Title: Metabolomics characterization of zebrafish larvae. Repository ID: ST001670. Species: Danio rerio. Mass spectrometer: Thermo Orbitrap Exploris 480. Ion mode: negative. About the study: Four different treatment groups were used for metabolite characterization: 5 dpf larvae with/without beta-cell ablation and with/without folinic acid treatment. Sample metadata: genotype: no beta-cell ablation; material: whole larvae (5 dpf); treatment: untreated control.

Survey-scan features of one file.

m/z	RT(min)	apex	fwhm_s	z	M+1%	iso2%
260.969	7.20	2.1e5	5	-	-	-
350.095	7.20	2.0e5	4	-	-	-
138.971	7.20	2.0e5	3	-	-	-
273.966	7.20	1.8e5	4	-	-	-
376.119	7.20	1.8e5	4	-	-	-
302.099	7.20	1.6e5	4	-	-	-
429.087	7.20	1.5e5	4	-	-	-
264.036	7.20	1.3e5	3	-	-	-
217.035	7.20	1.2e5	14	-	-	-
205.035	7.20	1.2e5	12	-	-	-
243.062	7.20	1.1e5	3	-	-	-
129.056	7.20	1.1e5	19	-	-	-
177.040	7.20	1.0e5	5	-	-	-
173.093	7.20	1.0e5	5	-	-	-
187.010	7.20	9.9e4	8	-	-	-
160.038	7.20	9.6e4	6	-	-	-
80.002	7.20	9.1e4	9	-	-	-
121.016	7.20	7.8e4	5	-	-	-
296.135	7.20	7.2e4	3	-	-	-
191.056	7.20	7.2e4	3	-	-	-
332.146	7.20	6.1e4	5	-	-	-
345.079	7.21	3.3e5	5	-	-	-
399.680	7.21	3.0e5	3	-	-	-
456.210	7.21	2.0e5	5	-	-	-
299.103	7.21	1.5e5	3	-	-	-
93.021	7.21	1.4e5	7	-	-	-
154.051	7.21	8.9e4	5	-	-	-
133.033	7.21	5.9e4	4	-	-	-
147.030	7.22	5.0e5	13	-	-	-
351.102	7.22	3.1e5	3	-	-	-
87.009	7.22	2.2e5	33	-	-	-
227.091	7.22	2.0e5	5	-	-	-
873.394	7.22	1.9e5	3	3	94	-
379.111	7.22	1.4e5	4	-	-	-
219.015	7.22	1.4e5	11	-	-	-
72.009	7.22	8.0e4	5	-	-	-
277.086	7.22	6.1e4	3	-	-	-
342.167	7.22	6.1e4	4	-	-	-
349.571	7.23	6.1e5	3	-	-	-
439.220	7.23	5.4e5	5	1	23	-
255.014	7.23	4.5e5	3	-	-	-
283.022	7.23	4.3e5	3	-	-	-
701.153	7.23	4.2e5	4	-	-	-
448.590	7.23	4.0e5	4	-	-	-
345.050	7.23	3.1e5	3	-	-	-
316.035	7.23	3.0e5	3	-	-	-
285.073	7.23	2.8e5	3	-	-	-
392.673	7.23	2.8e5	4	-	-	-
309.110	7.23	2.4e5	4	-	-	-
677.330	7.23	2.2e5	3	-	-	-
349.070	7.23	1.8e5	3	-	-	-
388.173	7.23	1.6e5	3	-	-	-
317.041	7.23	1.6e5	3	-	-	-
700.151	7.23	1.5e5	3	-	-	-
399.046	7.23	1.5e5	3	-	-	-
676.327	7.23	1.4e5	4	-	-	-
459.210	7.23	1.3e5	4	-	-	-
554.246	7.23	1.3e5	3	-	-	-
548.227	7.23	1.3e5	3	-	-	-
370.137	7.23	1.3e5	3	-	-	-
858.388	7.23	1.2e5	5	3	216	-
387.595	7.23	1.0e5	4	-	-	-
249.059	7.23	9.9e4	3	-	-	-
278.052	7.23	9.6e4	5	-	-	-
316.151	7.23	9.3e4	3	-	-	-
161.022	7.23	9.3e4	8	-	-	-
271.108	7.23	8.8e4	3	-	-	-
374.157	7.23	7.8e4	4	-	-	-
471.210	7.23	7.6e4	3	-	-	-
292.068	7.23	6.4e4	5	-	-	-
122.969	7.24	6.6e5	2	-	-	-
223.046	7.24	6.4e5	3	-	-	-
308.099	7.24	5.1e5	5	-	-	-
347.048	7.24	4.8e5	3	-	-	-
457.194	7.24	4.7e5	4	2	29	-
485.705	7.24	4.5e5	3	2	42	-
360.071	7.24	3.8e5	5	-	-	-
165.040	7.24	3.6e5	5	-	-	-
476.091	7.24	3.1e5	3	-	-	-
549.230	7.24	2.3e5	3	-	-	-
272.161	7.24	2.3e5	4	-	-	-
492.713	7.24	2.2e5	4	2	65	-
297.015	7.24	1.8e5	3	-	-	-
301.119	7.24	1.7e5	3	-	-	-
392.053	7.24	1.5e5	4	-	-	-
287.020	7.24	1.3e5	3	-	-	-
464.202	7.24	1.2e5	3	-	-	-
356.183	7.24	1.2e5	4	-	-	-
115.015	7.24	1.1e5	5	-	-	-
481.107	7.24	1.1e5	3	-	-	-
447.587	7.24	1.0e5	3	-	-	-
251.054	7.24	9.7e4	3	-	-	-
359.068	7.24	9.1e4	3	-	-	-
159.030	7.24	8.2e4	9	-	-	-
187.109	7.24	7.3e4	4	-	-	-
213.017	7.24	6.3e4	4	-	-	-
364.028	7.25	6.6e5	4	-	-	-
393.129	7.25	5.0e5	5	-	-	-
394.038	7.25	4.4e5	3	-	-	-
310.036	7.25	3.4e5	4	-	-	-
218.034	7.25	3.2e5	5	-	-	-
136.024	7.25	3.1e5	5	-	-	-
376.064	7.25	2.9e5	4	-	-	-
475.130	7.25	2.5e5	3	-	-	-
382.039	7.25	2.4e5	4	-	-	-
156.997	7.25	1.8e5	6	-	-	-
120.070	7.25	1.5e5	5	-	-	-
412.113	7.25	1.5e5	4	-	-	-
534.083	7.25	1.4e5	3	-	-	-
250.964	7.25	1.2e5	3	-	-	-
176.949	7.25	1.2e5	4	-	-	-
311.989	7.25	9.9e4	3	-	-	-
843.380	7.25	9.3e4	3	3	162	-
419.702	7.25	8.7e4	3	-	-	-
182.085	7.25	7.2e4	4	-	-	-
391.041	7.25	7.0e4	3	-	-	-
149.009	7.25	5.9e4	3	-	-	-
344.015	7.27	4.5e5	4	-	-	-
363.020	7.27	4.3e5	3	-	-	-
625.119	7.27	3.8e5	4	-	-	-
347.025	7.27	3.7e5	3	-	-	-
342.000	7.27	2.9e5	3	-	-	-
404.976	7.27	2.8e5	3	-	-	-
331.947	7.27	2.8e5	3	-	-	-
519.064	7.27	2.6e5	3	-	-	-
451.220	7.27	2.5e5	3	-	-	-
182.013	7.27	2.3e5	4	-	-	-
567.141	7.27	2.3e5	3	-	-	-
412.078	7.27	2.3e5	4	-	-	-
98.972	7.27	2.2e5	4	-	-	-
517.014	7.27	1.9e5	3	-	-	-
312.558	7.27	1.8e5	3	-	-	-
392.126	7.27	1.6e5	3	-	-	-
254.004	7.27	1.6e5	3	-	-	-
391.122	7.27	1.6e5	4	-	-	-
381.108	7.27	1.5e5	3	-	-	-
263.071	7.27	1.5e5	4	-	-	-
252.486	7.27	1.5e5	3	-	-	-
380.023	7.27	1.4e5	4	-	-	-
231.967	7.27	1.4e5	3	-	-	-
360.178	7.27	1.4e5	3	-	-	-
216.979	7.27	1.3e5	3	-	-	-
360.141	7.27	1.3e5	3	-	-	-
325.055	7.27	1.2e5	3	-	-	-
178.945	7.27	1.1e5	4	-	-	-
368.059	7.27	1.1e5	3	-	-	-
411.576	7.27	1.1e5	4	-	-	-
305.019	7.27	9.6e4	3	-	-	-
308.038	7.27	9.2e4	3	-	-	-
233.030	7.27	9.1e4	4	-	-	-
262.057	7.27	8.6e4	4	-	-	-
309.032	7.27	8.3e4	3	-	-	-
613.140	7.28	7.3e5	3	1	21	-
413.043	7.28	7.1e5	5	-	-	-
339.983	7.28	6.7e5	3	-	-	-
285.945	7.28	5.3e5	3	-	-	-
507.061	7.28	4.9e5	3	-	-	-
195.051	7.28	4.4e5	8	-	-	-
347.013	7.28	4.3e5	3	-	-	-
327.984	7.28	3.9e5	3	-	-	-
377.166	7.28	3.8e5	5	-	-	-
271.926	7.28	3.7e5	5	-	-	-
259.076	7.28	3.5e5	4	-	-	-
174.005	7.28	3.2e5	4	-	-	-
249.978	7.28	3.0e5	4	-	-	-
134.049	7.28	2.9e5	2	-	-	-
844.718	7.28	2.5e5	3	-	-	-
233.963	7.28	2.3e5	3	-	-	-
168.991	7.28	2.1e5	4	-	-	-
373.173	7.28	2.0e5	4	-	-	-
425.046	7.28	1.3e5	5	-	-	-
295.094	7.28	1.2e5	4	-	-	-
461.128	7.28	1.2e5	3	-	-	-
243.099	7.28	1.1e5	3	-	-	-
412.040	7.28	1.0e5	5	-	-	-
237.007	7.28	9.8e4	3	-	-	-
624.116	7.28	9.6e4	3	-	-	-
116.983	7.28	9.4e4	6	-	-	-
376.163	7.28	8.8e4	5	-	-	-
333.049	7.29	6.3e5	5	-	-	-
154.975	7.29	4.7e5	5	-	-	-
491.106	7.29	4.0e5	3	-	-	-
479.084	7.29	3.1e5	3	-	-	-
323.029	7.29	3.0e5	5	-	-	-
357.994	7.29	1.7e5	3	-	-	-
244.130	7.29	1.5e5	6	-	-	-
341.083	7.29	1.5e5	3	-	-	-
332.046	7.29	1.3e5	5	-	-	-
322.045	7.29	1.1e5	4	-	-	-
151.975	7.29	7.2e4	3	-	-	-
302.148	7.30	6.5e5	3	-	-	-
361.062	7.30	5.8e5	5	-	-	-
432.030	7.30	4.4e5	5	-	-	-
352.064	7.30	4.1e5	4	-	-	-
140.987	7.30	3.6e5	8	-	-	-
325.068	7.30	3.1e5	3	-	-	-
358.084	7.30	2.5e5	5	-	-	-
347.040	7.30	2.1e5	5	-	-	-
297.086	7.30	2.1e5	5	-	-	-
114.933	7.30	1.8e5	3	-	-	-
296.008	7.30	1.7e5	4	-	-	-
402.020	7.30	1.5e5	3	-	-	-
440.080	7.30	1.4e5	3	-	-	-
176.942	7.30	1.2e5	5	-	-	-
481.013	7.31	2.5e5	3	-	-	-
343.139	7.31	1.5e5	4	-	-	-
268.983	7.31	1.3e5	3	-	-	-
168.982	7.31	1.2e5	3	-	-	-
493.070	7.32	7.5e5	4	-	-	-
416.075	7.32	7.1e5	5	-	-	-
193.035	7.32	5.7e5	4	-	-	-
367.955	7.32	4.3e5	3	-	-	-
238.964	7.32	3.4e5	3	-	-	-
285.069	7.32	3.0e5	4	-	-	-
357.082	7.32	2.7e5	4	-	-	-
267.962	7.32	2.6e5	3	-	-	-
478.052	7.32	2.3e5	5	-	-	-
363.096	7.32	2.2e5	3	-	-	-
266.005	7.32	1.5e5	3	-	-	-
151.062	7.33	6.7e5	5	-	-	-
509.066	7.33	6.7e5	5	-	-	-
239.077	7.33	6.6e5	7	-	-	-
289.995	7.33	6.6e5	5	-	-	-
285.114	7.33	6.5e5	5	-	-	-
404.054	7.33	6.1e5	5	-	-	-
211.026	7.33	6.0e5	5	-	-	-
326.989	7.33	5.8e5	4	-	-	-
285.973	7.33	5.3e5	3	-	-	-
730.077	7.33	5.2e5	4	-	-	-
178.940	7.33	5.0e5	9	-	-	-
154.064	7.33	4.8e5	4	-	-	-
581.089	7.33	4.7e5	6	-	-	-
491.055	7.33	4.6e5	4	-	-	-
628.114	7.33	3.9e5	3	-	-	-
324.094	7.33	3.7e5	6	-	-	-
714.994	7.33	3.7e5	4	-	-	-
180.059	7.33	3.6e5	8	-	-	-
529.134	7.33	3.5e5	3	-	-	-
130.062	7.33	3.4e5	5	-	-	-
332.006	7.33	3.4e5	4	-	-	-
320.093	7.33	3.2e5	4	-	-	-
133.046	7.33	3.0e5	6	-	-	-
176.928	7.33	2.9e5	7	-	-	-
223.065	7.33	2.8e5	8	-	-	-
316.091	7.33	2.7e5	4	-	-	-
517.113	7.33	2.4e5	3	-	-	-
673.269	7.33	2.4e5	3	-	-	-
254.959	7.33	2.4e5	3	-	-	-
637.058	7.33	2.1e5	5	-	-	-
309.073	7.33	2.0e5	5	-	-	-
267.953	7.33	1.9e5	9	-	-	-
268.974	7.33	1.9e5	4	-	-	-
209.030	7.33	1.8e5	5	-	-	-
221.053	7.33	1.8e5	4	-	-	-
254.950	7.33	1.6e5	9	-	-	-
233.025	7.33	1.5e5	5	-	-	-
282.050	7.34	6.6e5	7	-	-	-
96.965	7.34	4.8e5	6	-	-	-
196.062	7.34	3.5e5	5	-	-	-
632.100	7.34	3.0e5	5	-	-	-
336.131	7.34	2.8e5	6	-	-	-
147.043	7.34	2.6e5	5	-	-	-
285.058	7.34	2.3e5	6	-	-	-
215.033	7.34	2.3e5	5	-	-	-
381.638	7.34	2.3e5	5	-	-	-
232.011	7.34	1.8e5	6	-	-	-
396.113	7.34	1.4e5	4	-	-	-
301.033	7.34	9.5e4	3	-	-	-
115.040	7.36	1.9e5	72	-	-	-
245.097	7.37	4.9e5	8	-	-	-
118.041	7.37	4.0e5	9	-	-	-
382.140	7.37	3.4e5	6	-	-	-
123.048	7.37	3.3e5	7	-	-	-
105.038	7.37	3.2e5	9	-	-	-
531.098	7.37	3.1e5	5	-	-	-
149.055	7.37	2.9e5	7	-	-	-
184.073	7.37	2.7e5	7	-	-	-
227.079	7.37	2.4e5	9	-	-	-
131.035	7.37	2.2e5	9	-	-	-
390.092	7.37	2.1e5	4	-	-	-
161.046	7.38	7.2e5	7	-	-	-
231.082	7.38	7.0e5	6	-	-	-
113.024	7.38	6.7e5	8	-	-	-
277.024	7.38	5.6e5	8	-	-	-
120.981	7.38	5.1e5	7	-	-	-
283.044	7.38	5.1e5	5	-	-	-
167.066	7.38	4.9e5	7	-	-	-
71.014	7.38	4.5e5	8	-	-	-
75.534	7.38	4.2e5	3	-	-	-
74.024	7.38	3.7e5	6	-	-	-
143.035	7.38	3.6e5	8	-	-	-
241.055	7.38	3.2e5	6	-	-	-
216.051	7.38	3.1e5	6	-	-	-
176.926	7.38	3.1e5	7	-	-	-
511.164	7.38	3.0e5	3	-	-	-
822.182	7.38	2.7e5	3	-	-	-
85.030	7.38	1.0e5	9	-	-	-
197.102	7.39	6.3e5	3	-	-	-
402.099	7.39	5.0e5	3	-	-	-
709.125	7.39	4.7e5	4	-	-	-
429.163	7.39	3.7e5	5	-	-	-
604.275	7.39	3.4e5	3	-	-	-
610.145	7.39	3.3e5	5	-	-	-
238.128	7.39	3.3e5	5	-	-	-
397.102	7.39	3.1e5	5	-	-	-
289.986	7.39	3.0e5	5	-	-	-
286.129	7.39	2.9e5	4	-	-	-
400.652	7.39	2.6e5	4	-	-	-
382.101	7.39	2.4e5	3	-	-	-
298.122	7.39	2.4e5	4	-	-	-
103.015	7.39	1.5e5	18	-	-	-
119.035	7.40	6.5e5	9	-	-	-
807.101	7.40	4.1e5	5	-	-	-
523.999	7.40	3.6e5	7	-	-	-
475.143	7.40	3.4e5	6	-	-	-
324.117	7.40	2.8e5	5	-	-	-
367.086	7.40	2.6e5	4	-	-	-
694.042	7.40	2.2e5	4	-	-	-
204.085	7.40	1.8e5	11	-	-	-
281.114	7.40	1.5e5	3	-	-	-
596.068	7.41	6.1e5	4	-	-	-
535.084	7.41	3.9e5	3	-	-	-
97.959	7.41	3.4e5	6	-	-	-
360.141	7.41	3.0e5	4	-	-	-
440.038	7.41	1.8e5	6	-	-	-
186.992	7.41	1.7e5	7	-	-	-
485.114	7.42	7.1e5	4	-	-	-
261.073	7.42	6.8e5	3	-	-	-
390.900	7.42	5.9e5	3	-	-	-
137.041	7.42	5.8e5	5	-	-	-
196.923	7.42	5.6e5	4	-	-	-
669.206	7.42	5.2e5	3	-	-	-
283.069	7.42	4.4e5	3	-	-	-
289.010	7.42	4.4e5	4	-	-	-
572.113	7.42	4.2e5	4	-	-	-
294.041	7.42	3.8e5	3	-	-	-
554.618	7.42	3.7e5	4	-	-	-
351.091	7.42	3.6e5	5	-	-	-
258.038	7.42	3.5e5	3	-	-	-
413.016	7.42	3.5e5	3	-	-	-
413.043	7.42	3.1e5	3	-	-	-
668.705	7.42	3.1e5	3	-	-	-
287.129	7.42	3.0e5	3	-	-	-
257.142	7.42	2.9e5	10	-	-	-
742.068	7.42	2.7e5	3	-	-	-
142.975	7.42	2.7e5	9	-	-	-
247.094	7.42	2.6e5	3	-	-	-
241.012	7.42	2.6e5	4	-	-	-
232.902	7.42	2.5e5	6	-	-	-
570.201	7.42	2.4e5	3	-	-	-
269.062	7.42	2.0e5	3	-	-	-
518.204	7.42	2.0e5	3	-	-	-
265.051	7.42	1.8e5	4	-	-	-
196.976	7.42	1.8e5	3	-	-	-
382.114	7.42	1.6e5	7	-	-	-
517.199	7.42	1.2e5	3	-	-	-
290.099	7.42	1.1e5	5	-	-	-
560.089	7.43	7.5e5	5	-	-	-
540.054	7.43	6.8e5	5	-	-	-
414.034	7.43	5.6e5	3	-	-	-
377.070	7.43	5.2e5	3	-	-	-
246.073	7.43	5.1e5	3	-	-	-
233.078	7.43	5.0e5	4	-	-	-
344.006	7.43	4.8e5	5	-	-	-
770.117	7.43	4.6e5	3	-	-	-
787.125	7.43	4.5e5	3	-	-	-
186.965	7.43	4.5e5	5	-	-	-
216.928	7.43	4.5e5	5	-	-	-
604.069	7.43	3.6e5	3	-	-	-
387.011	7.43	3.6e5	3	-	-	-
274.105	7.43	3.3e5	4	-	-	-
415.047	7.43	3.2e5	3	-	-	-
314.893	7.43	2.8e5	5	-	-	-
294.928	7.43	2.7e5	7	-	-	-
112.052	7.43	2.6e5	20	-	-	-
314.905	7.43	2.6e5	9	-	-	-
167.021	7.43	2.4e5	3	-	-	-
562.164	7.43	2.3e5	2	-	-	-
319.043	7.43	2.2e5	3	-	-	-
348.105	7.43	2.2e5	3	-	-	-
559.087	7.43	2.1e5	4	-	-	-
492.007	7.43	2.0e5	3	-	-	-
769.114	7.43	1.6e5	4	-	-	-
347.013	7.43	1.6e5	4	-	-	-
432.089	7.43	1.5e5	3	-	-	-
330.880	7.43	1.5e5	4	-	-	-
272.110	7.43	1.2e5	5	-	-	-
603.965	7.45	6.8e5	4	-	-	-
723.911	7.45	4.9e5	3	-	-	-
334.880	7.45	3.2e5	5	-	-	-
243.099	7.45	2.7e5	5	-	-	-
342.522	7.45	2.6e5	3	-	-	-
252.992	7.45	2.2e5	5	-	-	-
505.013	7.45	2.1e5	4	-	-	-
254.123	7.45	2.1e5	3	-	-	-
199.001	7.45	1.2e5	5	-	-	-
217.083	7.46	6.6e5	4	-	-	-
689.149	7.46	5.2e5	5	-	-	-
442.017	7.46	4.6e5	6	-	-	-
209.030	7.46	3.8e5	7	-	-	-
